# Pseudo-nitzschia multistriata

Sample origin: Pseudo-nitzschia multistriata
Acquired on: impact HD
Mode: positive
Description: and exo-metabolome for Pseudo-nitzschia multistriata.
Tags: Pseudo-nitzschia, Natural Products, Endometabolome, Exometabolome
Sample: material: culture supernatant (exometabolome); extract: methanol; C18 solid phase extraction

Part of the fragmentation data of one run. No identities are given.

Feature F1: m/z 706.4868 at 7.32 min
117.0502:5 175.1029:6 186.0961:5 331.1953:4 351.2126:6 369.1779:4 371.2288:4 380.2336:6 380.7380:4 389.2377:6 409.2547:7 438.2826:11 447.2854:12 467.3130:4 496.3260:6 503.3167:4 505.3337:4 525.3476:11 551.3280:4 554.3718:5 563.3761:9 607.3947:6 621.4147:7 623.5207:6 663.4528:6 679.4614:10 703.5937:4 706.4882:100

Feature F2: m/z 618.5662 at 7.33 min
123.0046:2 123.0438:1 139.0396:2 181.0581:2 237.0917:1 255.2113:15 256.2180:3 271.0943:2 283.2453:100 284.2486:20 285.2513:1 295.1408:1 311.2802:3 329.1450:1 351.9472:2 353.9446:2 413.9687:3 415.9741:1 455.9764:2 475.9951:3 477.9839:5 540.0007:13 541.0024:2 558.0146:4 615.4547:1 615.5309:2 615.5739:1 616.5427:1

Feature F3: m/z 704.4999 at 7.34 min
99.0392:49 117.0521:49 175.1029:51 215.1214:36 233.1480:30 244.1436:32 267.1022:33 329.1430:35 351.2144:30 380.2334:53 389.2390:85 409.2601:54 409.7595:38 438.2812:84 438.7806:40 447.2901:59 467.2977:42 496.3303:79 496.8243:40 503.3094:35 505.3274:100 525.3509:48 525.8502:37 563.3731:41 621.4175:60 679.4555:43 680.4683:29 702.5086:29

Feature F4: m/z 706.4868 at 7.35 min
117.0546:5 175.1045:5 233.1507:3 283.0985:3 329.1429:3 371.2314:3 380.2363:4 389.2471:4 409.2576:6 438.2805:8 438.7846:5 447.2849:8 467.3012:5 467.8075:3 496.3272:8 496.8311:4 505.3244:5 525.8545:3 545.3607:3 551.3322:3 554.8688:3 563.3754:6 607.3876:4 621.4218:10 663.4437:4 679.4630:5 680.4661:3 706.4858:100

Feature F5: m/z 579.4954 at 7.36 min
121.0235:1 123.0047:2 124.9826:1 137.0230:1 150.0602:1 179.0354:1 195.0686:1 195.0987:1 197.0527:1 237.0902:1 239.0670:1 249.0903:1 251.0974:1 263.1394:1 277.1239:1 279.1060:1 283.2452:1 291.1412:1 291.1761:1 295.1332:1 307.1380:2 323.1305:1 337.1516:1 419.1963:1 577.3183:1 577.3892:2 577.4807:1 579.4943:100

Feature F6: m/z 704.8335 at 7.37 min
117.0525:39 157.0724:36 157.0902:22 175.1043:42 186.0967:73 233.1490:22 313.1842:32 380.2315:44 380.7387:28 389.2435:55 409.2593:53 409.7631:42 438.2837:100 438.7847:30 447.2845:62 467.3069:49 467.8018:26 496.3263:73 505.3261:44 525.3475:45 525.8506:39 563.3732:42 582.3887:25 607.3889:23 621.4221:52 663.4584:22 679.4607:48 680.4694:21

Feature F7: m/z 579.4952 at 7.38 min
137.0246:1 179.0389:1 195.0717:1 209.0538:1 335.1671:1 577.2999:1 577.4000:1 577.4614:1 579.4943:100

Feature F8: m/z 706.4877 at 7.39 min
115.0386:3 117.0525:4 157.0709:5 157.0878:3 175.1031:3 186.0967:5 371.2251:4 380.2367:5 389.2411:9 409.2567:8 409.7597:4 438.2786:10 438.7810:7 447.2838:8 467.3017:7 467.8033:4 496.3279:5 496.8278:3 505.3314:4 525.3568:4 525.8472:5 563.3806:5 583.3961:3 607.3917:3 621.4164:6 663.4606:6 679.4649:6 706.4871:100

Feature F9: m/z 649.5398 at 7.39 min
97.0237:1 123.0043:1 137.0225:1 141.0551:1 165.0179:1 181.0534:1 193.0583:1 209.0529:1 211.0720:1 235.1130:1 237.0847:2 243.0994:1 261.0916:1 295.1320:1 295.1622:1 311.1392:1 319.1765:1 329.1381:1 337.1479:1 341.1402:1 343.1598:1 357.1501:1 407.2034:1 589.3422:1 647.3603:2 647.4517:1 647.5330:1 649.5394:100

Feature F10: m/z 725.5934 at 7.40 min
137.0204:1 163.0417:1 197.0522:1 253.0845:1 297.2627:1 351.1574:1 381.1783:1 439.1935:3 465.2392:1 495.2596:9 496.2644:3 551.3274:10 552.3276:4 553.3312:1 607.3895:7 608.3933:4 609.3957:1 663.4542:4 664.4578:3 685.4371:79 686.4413:36 687.4411:8 688.4503:1 703.4549:1 722.3894:1 723.4028:1 723.5788:2 725.5927:100

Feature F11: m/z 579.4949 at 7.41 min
123.0058:2 137.0243:1 158.1228:1 193.0556:1 195.0717:1 209.0514:1 221.0901:1 223.0707:1 271.0985:1 283.1002:1 291.1402:1 295.1367:1 305.1925:1 309.1172:1 323.1313:1 327.1951:1 329.1428:1 347.1639:1 363.1314:1 437.2202:1 577.3925:1 579.4948:100

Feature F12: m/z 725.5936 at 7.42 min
123.0030:1 195.0717:1 209.0518:1 211.0676:1 237.0857:2 251.1042:1 267.1027:1 295.1389:1 409.2118:1 439.1946:2 495.2608:12 496.2653:5 551.3279:12 552.3300:4 553.3205:1 607.3934:11 608.3923:4 609.3907:2 663.4567:6 664.4553:4 685.4379:93 686.4420:41 687.4429:10 688.4545:1 703.4528:1 704.4600:1 723.5762:3 725.5936:100

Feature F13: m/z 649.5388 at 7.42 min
123.0038:1 173.0479:1 199.0645:1 209.0541:1 237.0907:1 239.0645:1 251.1044:1 267.1056:1 283.0944:1 293.1242:1 295.1318:1 297.1344:1 299.1700:1 329.1418:1 337.1507:1 339.1668:1 341.1383:1 347.1340:1 357.1389:1 367.1626:1 393.1965:1 477.2830:1 565.2709:1 589.5263:1 647.3705:1 647.4343:1 647.5132:2 649.5389:100

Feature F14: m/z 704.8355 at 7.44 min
117.0517:68 123.0042:33 186.0980:50 233.1508:37 273.1708:29 313.1816:30 329.1399:28 351.2070:26 371.2271:42 380.2362:62 380.7377:25 389.2425:60 409.2576:42 409.7593:35 438.2809:98 447.2857:57 448.2890:27 467.3021:85 467.8042:43 496.3284:100 496.8263:26 505.3318:49 525.3510:66 554.3693:30 563.3784:54 607.3913:28 621.4159:66 679.4633:49

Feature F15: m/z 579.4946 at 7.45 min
102.0867:1 123.0046:2 165.0580:1 193.0566:3 197.0502:3 197.0861:1 203.0874:1 209.0538:2 221.0952:1 235.1080:2 255.0997:1 277.1231:2 279.1447:1 283.1022:1 291.1394:1 293.1212:1 295.1378:1 307.1378:2 311.1307:1 323.1282:2 323.1684:1 329.1411:2 365.1465:1 365.1726:1 576.4262:1 577.3968:3 577.4885:1 579.4949:100

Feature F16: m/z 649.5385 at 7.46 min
123.0065:3 137.0231:2 138.0331:1 153.0258:1 179.0380:2 181.0539:2 197.0511:4 209.0555:2 211.0665:1 235.1078:2 237.0921:1 253.0760:2 265.0845:2 271.0966:1 277.1287:1 295.1435:2 311.1342:2 323.1259:2 327.1226:1 329.1413:2 345.1364:1 371.1461:1 646.4947:1 646.5511:2 647.3693:2 647.4230:3 647.5237:3 649.5390:100

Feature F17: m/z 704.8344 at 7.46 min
117.0534:57 137.0227:28 157.0710:34 175.1028:28 233.1513:29 331.1984:30 351.2138:28 371.2306:43 380.2373:71 380.7349:35 389.2421:57 390.2465:41 409.2590:63 438.2835:83 438.7856:55 447.2888:100 467.3041:67 467.8093:66 496.3264:60 496.8266:35 505.3301:64 506.3313:37 554.3680:33 563.3733:58 607.3835:31 621.4163:93 663.4583:43 679.4631:74

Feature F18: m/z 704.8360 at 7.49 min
117.0518:27 186.0978:32 209.0554:26 244.1478:29 313.1842:32 351.2181:37 380.2336:48 380.7422:32 389.2416:63 409.2580:34 409.7582:31 438.2811:64 438.7839:35 439.2891:24 447.2847:65 467.3062:55 467.8062:45 496.3271:44 503.3059:29 505.3311:48 525.3483:49 554.3662:34 563.3789:46 607.3942:24 621.4199:100 663.4522:32 679.4601:46 680.4598:27

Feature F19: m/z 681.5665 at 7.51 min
123.0040:2 181.0622:1 195.0764:1 237.0900:1 265.0853:1 267.1068:1 295.1363:1 295.1715:1 298.2641:1 307.1386:1 329.1405:1 353.1471:1 425.2093:1 439.1931:2 495.2621:8 496.2632:1 551.3278:4 552.3296:2 553.3289:1 607.3879:4 608.3933:2 663.4511:3 664.4671:1 678.3731:1 679.4109:1 679.4747:1 679.5558:3 681.5659:100

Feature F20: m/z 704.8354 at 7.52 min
117.0529:42 157.0863:44 186.0960:53 215.1202:23 311.1280:30 313.1845:27 329.1419:26 351.2111:24 371.2310:26 389.2408:74 409.2583:100 409.7592:28 438.2800:62 438.7793:34 447.2880:83 448.2930:26 467.3033:46 496.3224:54 496.8221:24 505.3319:56 506.3330:27 551.3259:25 563.3737:41 583.3942:28 607.3833:28 621.4172:63 679.4644:57 701.4197:33

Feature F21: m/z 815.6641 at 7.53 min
123.0028:1 153.0193:1 158.1182:1 193.0555:1 197.0516:1 211.0704:1 235.1019:1 237.0847:1 251.1056:1 267.1016:1 283.1001:2 307.1349:1 323.1689:1 329.1464:1 339.1276:1 385.1715:2 397.1835:1 400.1939:1 413.1688:1 415.1844:2 421.1812:1 425.2046:1 433.1812:1 443.2210:1 467.2479:1 813.5057:1 813.6317:1 815.6627:100

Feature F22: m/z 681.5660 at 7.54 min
123.0048:1 137.0219:1 209.0523:1 299.2655:1 495.2616:4 496.2644:2 551.3268:3 552.3275:1 607.3903:2 608.3881:1 663.4566:1 664.4525:1 679.3927:1 679.4588:1 679.5559:1 681.5665:100

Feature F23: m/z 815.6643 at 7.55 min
153.1088:1 158.1212:1 165.0239:1 183.0383:1 193.0932:1 195.0727:1 197.0523:1 223.0708:1 251.0685:1 253.0868:1 267.0995:1 291.1487:1 295.1354:1 319.2076:1 337.1457:1 341.1479:1 351.1746:1 367.1948:1 397.1735:1 399.1984:1 403.2322:1 443.2110:1 453.2021:1 454.2047:1 813.4164:1 813.5109:1 813.6315:2 815.6643:100

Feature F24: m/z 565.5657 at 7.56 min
123.0025:4 181.0572:3 183.0342:4 193.0577:2 195.0710:3 209.0570:4 221.0887:3 235.1079:2 237.0865:3 267.0957:2 279.1037:3 281.2786:15 282.2625:100 283.2658:17 284.2692:2 299.2890:18 300.2953:4 307.1357:3 309.3113:17 310.2949:94 311.2984:26 312.3002:4 327.3236:15 328.3267:4 337.2610:6 563.3242:3 563.5206:2 565.5688:7

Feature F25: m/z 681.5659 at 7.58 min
123.0052:1 137.0211:1 194.0647:1 197.0538:1 207.0812:1 297.2632:1 298.2717:1 323.1328:1 335.1328:1 363.1661:1 439.1938:1 495.2633:4 496.2629:1 551.3220:3 552.3351:2 553.3419:1 554.3345:1 607.3870:4 608.3939:1 663.4506:1 678.3725:1 678.5827:1 679.3619:1 679.4454:1 679.5642:1 681.5655:100

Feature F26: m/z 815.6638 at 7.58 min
115.0370:1 123.0035:2 133.0549:1 137.0227:1 150.0947:1 156.1071:1 164.0443:1 181.0550:1 197.0485:1 198.0568:1 209.0527:1 237.0862:1 253.0811:1 255.0967:1 267.0995:1 279.1020:1 295.1334:1 309.1501:1 383.1691:1 385.1707:1 387.1864:1 395.1620:1 413.1679:1 443.2109:1 483.2434:1 813.4155:1 813.6319:3 815.6639:100

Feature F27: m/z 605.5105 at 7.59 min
121.0258:1 123.0043:3 181.0550:1 183.0330:1 193.0572:1 197.0539:1 211.0651:1 237.0906:1 251.1093:1 253.0875:1 253.1184:1 267.0975:1 269.1138:1 295.0916:1 295.1342:1 309.1490:1 311.1296:1 323.1422:1 343.1664:1 355.9205:1 365.1718:1 602.4735:1 602.5235:1 603.3053:1 603.4175:1 603.4749:1 603.5608:1 605.5109:100

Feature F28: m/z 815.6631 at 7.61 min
123.0430:1 137.0211:1 179.0383:1 195.0717:1 209.0929:1 223.0748:1 237.0845:1 265.1220:1 271.0973:1 285.1211:1 295.1376:1 329.1432:1 335.2062:1 339.1256:1 347.2882:1 369.1775:1 394.1814:1 397.1767:1 433.1996:1 473.1920:1 812.6510:1 813.4216:1 813.5132:1 813.6332:1 815.6634:100

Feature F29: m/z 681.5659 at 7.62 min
123.0028:2 137.0207:2 179.0378:2 181.0549:2 211.0708:2 255.0978:3 291.1403:2 335.1661:2 337.1454:3 341.1501:2 351.1290:2 351.1673:2 353.1439:2 397.1763:2 439.1906:2 495.2580:16 496.2626:3 551.3212:5 552.3234:3 607.3902:12 608.3940:3 609.3994:2 663.4479:7 678.5734:2 679.4160:2 679.4637:2 679.5512:10 681.5662:100

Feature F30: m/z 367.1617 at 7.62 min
111.0409:21 121.0251:34 137.0611:21 147.0845:30 165.0580:20 177.0581:44 179.0392:82 194.0600:22 195.0686:42 209.0544:82 221.0904:20 223.0727:23 235.1091:32 237.0871:100 249.0918:22 293.1185:33 307.1355:42 309.1526:26 324.3096:27 365.1720:25 367.1616:55

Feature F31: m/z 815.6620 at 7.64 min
123.0062:1 135.0661:1 151.0906:1 153.1074:1 177.0620:1 195.0723:1 197.0546:1 209.0505:1 211.0708:1 235.1085:1 237.0862:1 253.0878:1 265.0854:1 265.1247:1 267.0991:1 311.1322:1 311.3156:1 323.1275:1 335.1641:1 345.1350:1 365.1824:1 397.1742:1 413.1720:1 429.1971:1 812.6357:1 813.3995:2 813.6337:1 815.6627:100

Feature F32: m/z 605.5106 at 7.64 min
121.0221:1 137.0212:1 179.0822:1 193.0511:1 197.0499:1 207.0726:1 209.0540:1 211.0681:2 255.1022:2 261.1255:1 269.1142:1 279.1115:1 281.1165:1 285.1107:1 295.1325:1 323.1387:1 329.1449:1 345.1331:1 351.1596:1 515.2615:1 519.2538:1 579.9250:3 580.9240:1 603.2998:1 603.3949:1 603.4455:1 603.4990:1 605.5116:100

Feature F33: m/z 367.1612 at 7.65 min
123.0046:34 179.0392:88 183.0318:28 191.0427:26 195.0721:39 197.0504:50 209.0510:72 223.0720:64 235.0703:24 235.1088:35 237.0870:63 239.0771:30 293.1171:26 295.1301:24 305.1568:34 307.1027:26 309.1176:35 309.1523:30 365.1428:80 365.1801:100 367.1585:45

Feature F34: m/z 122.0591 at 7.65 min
79.0078:16 83.0224:6 105.0056:7 106.0246:8 107.0312:24 120.0422:13 122.0591:100

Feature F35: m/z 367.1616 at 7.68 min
123.0038:71 137.0224:20 138.0309:23 163.0403:20 179.0404:88 183.0314:22 195.0741:25 209.0592:52 235.0694:24 237.0881:100 287.1474:21 307.1002:27 307.1367:28 309.1516:25

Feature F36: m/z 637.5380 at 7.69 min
123.0049:1 123.0769:1 137.0222:2 165.0200:1 165.0803:1 168.0095:1 181.0549:1 186.0908:1 197.0514:1 205.0562:1 209.0514:1 237.0917:1 243.0996:2 255.0983:1 267.0988:1 295.1367:1 307.1313:1 323.1299:1 329.1422:1 335.1693:1 351.1741:1 369.1771:1 379.1671:1 635.3824:1 635.4301:1 635.5093:1 635.5452:1 637.5389:100

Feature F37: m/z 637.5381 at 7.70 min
123.0034:1 209.0521:1 209.0919:1 211.0692:1 237.0875:1 295.1320:1 307.0956:1 307.1327:1 323.1332:1 329.1416:1 335.1683:1 635.3615:1 635.5186:1 635.5564:1 637.5378:100

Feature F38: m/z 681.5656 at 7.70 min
177.0609:1 191.1498:1 209.0542:2 251.1087:1 255.0994:1 305.1571:1 313.1489:1 323.1333:1 329.1440:1 335.2062:1 351.1665:1 365.1811:1 369.1730:1 464.2611:1 495.2560:6 496.2603:2 513.2607:1 551.3224:4 552.3332:2 607.3917:5 608.3936:2 609.3948:1 663.4578:3 664.4617:1 679.3869:2 679.4693:1 679.5399:2 681.5649:100

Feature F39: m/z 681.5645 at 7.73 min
137.0216:1 165.0567:1 181.0536:2 183.0355:1 195.0707:1 197.0494:1 209.0505:3 223.0691:2 335.1632:1 339.1254:1 363.1960:1 378.1773:1 439.1910:2 495.2610:7 496.2637:2 551.3278:8 552.3300:3 607.3901:5 608.3914:2 609.3932:2 663.4550:2 664.4597:1 678.5530:1 679.2873:1 679.3775:2 679.4700:1 679.5516:1 681.5651:100

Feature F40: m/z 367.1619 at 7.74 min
91.0127:26 123.0037:50 123.0797:31 124.9788:25 179.0395:100 179.0719:40 183.0378:38 191.0412:29 193.0565:29 195.0693:60 209.0521:48 221.0928:27 237.0876:54 238.0917:39 253.1198:30 279.1342:32 284.2791:28 295.1310:45 307.0548:26 307.1261:28 307.1774:29 309.1117:32 309.1553:47 311.1712:25 351.1674:25 365.1400:56 365.1818:58 367.1618:39

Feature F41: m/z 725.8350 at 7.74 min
117.0523:1 157.0907:1 175.1070:2 186.0919:1 237.0861:1 313.1819:1 371.1867:1 389.2452:1 447.2832:2 467.3071:1 467.8020:1 495.2606:4 496.3238:1 551.3275:6 552.3337:4 607.3888:8 608.3937:4 609.3938:1 663.4558:8 664.4597:4 665.4614:1 685.4362:100 686.4407:42 687.4433:8 688.4504:2 723.3885:1 723.6193:1 725.8356:15

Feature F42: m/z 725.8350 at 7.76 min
117.0528:3 175.1049:3 186.0944:2 331.1932:1 339.1702:1 351.2187:2 380.2346:1 389.2389:3 409.2556:3 467.8020:2 495.2655:3 496.2635:1 505.3267:2 551.3257:7 552.3307:5 554.8663:1 563.3746:1 607.3918:8 608.3933:6 663.4539:9 664.4573:2 679.4670:2 685.4375:100 686.4403:44 687.4473:7 688.4399:1 723.5817:2 725.8338:18

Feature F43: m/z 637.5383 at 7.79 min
124.0516:1 153.0210:1 163.0380:1 167.0659:1 181.0538:1 197.0546:1 205.0583:1 235.1116:1 251.1052:1 253.0824:1 255.1073:1 279.1036:1 283.0968:1 283.2495:1 295.1335:3 323.1314:1 324.1368:1 329.1393:1 335.1696:1 339.1250:1 377.1685:1 377.7499:1 403.1783:1 421.1722:1 635.3666:1 635.4063:1 635.5204:2 637.5390:100

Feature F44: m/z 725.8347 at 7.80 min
209.0523:2 233.1526:2 237.0861:2 380.2379:2 381.1805:2 389.2389:2 409.7619:2 438.2792:5 438.7837:2 447.2921:4 467.3052:2 495.2579:5 505.3282:2 525.3495:2 525.8499:2 551.3244:9 552.3259:4 554.3721:2 563.3767:2 607.3896:5 608.3970:5 663.4551:7 664.4585:5 679.4592:3 685.4378:100 686.4393:41 687.4465:10 725.8351:31

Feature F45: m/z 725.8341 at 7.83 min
117.0534:2 123.0044:2 175.1027:2 323.1318:2 380.2316:2 389.2435:3 409.2589:5 438.2827:2 447.2837:4 467.3035:3 495.2569:2 496.3284:2 496.8276:2 505.3294:3 525.3480:2 551.3283:4 552.3331:3 554.3658:2 607.3907:8 608.3949:4 621.4208:3 663.4544:7 664.4564:5 679.4631:2 685.4377:100 686.4399:45 687.4454:10 725.8361:44

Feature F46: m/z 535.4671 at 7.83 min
123.0042:5 123.0419:3 137.0233:3 163.0419:2 173.0507:2 179.0391:2 193.0562:3 209.0514:3 233.0996:3 237.0875:4 251.0271:5 251.1078:3 275.1070:2 282.2613:12 283.0991:2 293.1176:3 309.1531:3 335.1681:2 349.1881:2 363.1637:6 367.1934:2 377.2534:2 419.2334:2 497.2705:5 498.2804:2 533.2374:2 533.3783:8 535.4675:100

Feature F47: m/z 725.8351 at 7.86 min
117.0524:2 233.1499:2 244.1447:2 351.2115:3 380.2345:4 389.2410:3 409.7599:3 438.2780:3 447.2853:2 467.3036:3 495.2650:4 496.2697:2 496.3223:3 525.3416:2 551.3298:5 552.3314:3 554.3597:2 563.3707:3 607.3884:8 608.3942:4 663.4545:6 664.4570:4 679.4612:3 685.4380:100 686.4410:48 687.4464:10 723.6020:2 725.8344:51

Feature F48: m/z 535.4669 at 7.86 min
97.0221:8 123.0034:14 137.0212:5 165.0224:6 179.0400:5 181.0551:8 193.0560:6 197.0486:8 211.0718:5 235.1108:13 251.1068:5 279.1031:5 281.1212:5 282.2614:9 291.1448:5 293.1547:9 307.0965:12 307.1308:6 351.1241:5 363.1565:16 364.1666:5 419.2307:8 475.3373:7 497.2767:20 532.3908:6 533.2977:9 533.3701:13 535.4662:100

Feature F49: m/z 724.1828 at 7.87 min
186.0962:4 351.2098:2 380.2323:2 380.7361:3 389.2450:3 409.2615:4 438.2790:5 438.7820:2 447.2866:4 467.8079:2 495.2610:5 496.3228:4 496.8280:4 505.3345:3 525.3437:3 551.3261:9 552.3318:3 563.3719:2 607.3905:10 608.3937:5 621.4171:3 663.4575:8 664.4600:7 665.4542:2 679.4655:4 685.4380:100 686.4417:29 687.4435:5

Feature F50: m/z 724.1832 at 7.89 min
117.0526:3 186.0945:2 351.2111:3 371.2358:3 380.2402:3 389.2444:6 409.2552:4 409.7582:2 438.2810:3 438.7863:4 447.2846:5 467.2995:6 495.2616:4 496.3286:5 505.3321:4 551.3286:7 552.3345:4 607.3894:14 608.3912:7 621.4184:3 663.4561:12 664.4600:5 679.4615:4 685.4364:100 686.4430:31 687.4467:5 721.4045:3 722.5048:2

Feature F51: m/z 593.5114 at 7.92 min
122.0595:2 123.0049:1 137.0229:1 181.0604:1 195.0701:1 197.0541:1 199.0663:2 209.0539:2 211.0664:1 223.0700:1 235.1065:1 237.0890:1 283.0946:1 291.1398:1 293.1548:1 307.1372:1 309.1468:1 310.2978:1 311.1345:1 313.1496:1 377.1898:1 431.1757:1 590.4359:1 590.5566:1 591.2901:1 591.4079:1 591.4865:1 593.5110:100
